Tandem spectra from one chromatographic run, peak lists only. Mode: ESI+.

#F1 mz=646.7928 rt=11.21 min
[87.0439] 88
[117.0916] 83
[389.2522] 74
[447.2906] 83
[467.3074] 62
[505.3408] 100
[563.3737] 53
[621.4140] 73
[643.5308] 71
[644.5256] 56

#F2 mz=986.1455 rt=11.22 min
[89.0605] 5
[133.0856] 11
[177.1125] 5
[309.2797] 67
[310.2836] 16
[525.2899] 4
[983.1589] 4
[983.6566] 6
[984.6332] 3
[986.1412] 100

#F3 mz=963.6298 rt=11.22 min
[133.0873] 8
[309.2793] 54
[310.2840] 13
[569.3174] 4
[959.6415] 21
[960.1418] 45
[960.6517] 39
[961.1606] 29
[961.6558] 11
[963.6285] 100

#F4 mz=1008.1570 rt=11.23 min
[133.0856] 9
[309.2793] 75
[310.2821] 18
[525.2913] 6
[920.1141] 7
[920.6118] 6
[941.6107] 5
[942.1110] 6
[1005.6677] 8
[1008.1579] 100

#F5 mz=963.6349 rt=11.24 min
[133.0859] 5
[309.2799] 69
[310.2829] 21
[525.2864] 6
[959.6450] 30
[960.1493] 73
[960.6588] 49
[961.1575] 31
[961.6667] 21
[963.6306] 100

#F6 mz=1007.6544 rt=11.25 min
[133.0855] 11
[226.9507] 10
[309.2788] 88
[310.2797] 20
[311.2881] 8
[569.3183] 8
[919.6011] 13
[920.1064] 19
[920.6001] 12
[1007.6568] 100

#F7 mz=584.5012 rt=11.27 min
[158.9636] 3
[175.0361] 3
[226.9512] 3
[282.2804] 4
[283.2877] 2
[559.3663] 3
[582.2898] 3
[582.3721] 21
[582.8732] 11
[584.5031] 100

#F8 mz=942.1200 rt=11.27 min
[133.0848] 5
[226.9509] 4
[309.2790] 54
[310.2830] 14
[349.1868] 3
[481.2676] 3
[569.3142] 3
[907.0916] 3
[940.1008] 3
[942.1189] 100

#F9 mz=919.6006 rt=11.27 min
[87.0447] 4
[133.0864] 5
[177.1109] 3
[226.9529] 4
[265.2535] 4
[309.2794] 55
[310.2851] 12
[437.2410] 3
[884.5691] 3
[919.6028] 100

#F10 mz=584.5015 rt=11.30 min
[90.9799] 2
[158.9624] 5
[226.9490] 2
[282.2765] 4
[299.3056] 2
[559.3593] 4
[581.2867] 3
[582.3697] 23
[582.8661] 8
[584.5022] 100

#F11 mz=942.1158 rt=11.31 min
[133.0855] 6
[265.2515] 4
[309.2789] 58
[310.2787] 16
[311.2870] 3
[525.2814] 5
[863.0833] 5
[875.5870] 3
[876.0751] 5
[942.1130] 100

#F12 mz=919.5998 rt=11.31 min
[133.0866] 4
[177.1134] 3
[265.2510] 4
[283.2594] 4
[309.2787] 60
[310.2806] 13
[525.2823] 4
[854.0641] 3
[917.1257] 4
[919.5995] 100

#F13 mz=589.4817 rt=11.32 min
[90.9772] 3
[158.9629] 2
[216.9200] 2
[576.4410] 4
[577.4346] 1
[586.5117] 4
[587.4528] 2
[587.5532] 17
[589.4800] 100

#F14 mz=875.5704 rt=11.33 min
[265.2491] 5
[283.2641] 6
[309.2797] 61
[310.2836] 11
[821.8889] 4
[872.5875] 21
[873.0859] 18
[873.5747] 6
[873.6508] 4
[875.5728] 100

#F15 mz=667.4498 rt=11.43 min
[87.0446] 20
[117.0911] 10
[226.9514] 14
[409.2650] 11
[438.2855] 7
[447.2909] 8
[563.3729] 7
[596.4716] 8
[651.7728] 7
[667.4509] 100

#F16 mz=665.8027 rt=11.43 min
[87.0439] 87
[226.9486] 100
[259.2056] 45
[380.2471] 43
[389.2480] 62
[447.2899] 43
[467.3064] 41
[595.4654] 88
[596.4728] 54
[663.4471] 50

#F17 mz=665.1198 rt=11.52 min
[87.0452] 95
[117.0909] 73
[186.1237] 60
[226.9511] 84
[380.2471] 76
[409.2688] 69
[438.7938] 62
[495.2698] 72
[607.3983] 93
[607.4651] 100

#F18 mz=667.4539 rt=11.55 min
[87.0437] 10
[389.2527] 6
[447.2931] 7
[496.2680] 13
[505.3385] 7
[552.3353] 9
[607.4645] 10
[608.3999] 6
[621.4195] 5
[667.4556] 100

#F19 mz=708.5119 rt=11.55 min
[439.2016] 10
[495.2663] 71
[496.2685] 23
[551.3295] 100
[552.3322] 38
[607.3924] 99
[608.3943] 51
[663.4543] 94
[664.4587] 49
[665.4593] 11

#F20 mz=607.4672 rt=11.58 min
[325.2094] 2
[604.3588] 1
[604.4134] 5
[605.3995] 3
[607.4658] 100

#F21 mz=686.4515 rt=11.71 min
[87.0444] 17
[158.9662] 4
[200.1194] 4
[203.1288] 5
[417.2417] 5
[447.2962] 4
[667.7931] 5
[683.4543] 3
[684.4461] 3
[686.4526] 100

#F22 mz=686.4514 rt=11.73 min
[87.0440] 23
[158.9629] 4
[203.1293] 6
[394.2441] 4
[667.7958] 7
[670.7807] 7
[671.1210] 5
[683.4404] 4
[683.9561] 5
[686.4542] 100

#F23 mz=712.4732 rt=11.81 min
[309.2782] 54
[310.2853] 20
[686.4557] 26
[686.8041] 37
[687.1360] 40
[687.4684] 24
[687.8075] 19
[709.8130] 14
[710.1469] 15
[712.4725] 100

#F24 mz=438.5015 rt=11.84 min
[371.1645] 5
[438.5047] 100

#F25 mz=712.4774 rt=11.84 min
[309.2774] 56
[686.1249] 11
[686.4559] 16
[686.7965] 24
[687.1352] 48
[687.4733] 21
[687.8073] 19
[709.4655] 9
[710.1520] 9
[712.4727] 100

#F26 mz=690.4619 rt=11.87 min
[309.2779] 10
[310.2812] 2
[686.8002] 54
[687.1380] 100
[687.4727] 87
[687.8080] 42
[688.1387] 15
[688.4706] 3
[688.5513] 2
[690.4613] 20

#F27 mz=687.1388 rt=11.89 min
[309.2762] 5
[389.2498] 5
[438.2874] 6
[447.2963] 5
[467.3054] 6
[563.3800] 5
[679.4637] 6
[685.4331] 6
[685.5359] 10
[687.1379] 100

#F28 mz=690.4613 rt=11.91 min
[309.2783] 7
[686.7119] 3
[686.8032] 59
[687.1366] 100
[687.4707] 90
[687.8057] 36
[688.1445] 13
[688.4731] 5
[688.8173] 2
[690.4587] 13

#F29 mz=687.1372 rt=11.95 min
[117.0911] 4
[389.2507] 7
[438.2856] 5
[447.2901] 7
[467.3091] 6
[496.3305] 5
[621.4117] 5
[679.4558] 5
[685.4456] 5
[687.1382] 100

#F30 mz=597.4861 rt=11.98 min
[595.3836] 4
[597.4872] 100

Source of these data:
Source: Mus musculus
Acquired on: maXis
Preparation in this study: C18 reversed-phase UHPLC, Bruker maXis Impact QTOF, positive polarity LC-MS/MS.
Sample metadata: method: C18 reversed-phase UHPLC, positive mode, maXis Impact
Data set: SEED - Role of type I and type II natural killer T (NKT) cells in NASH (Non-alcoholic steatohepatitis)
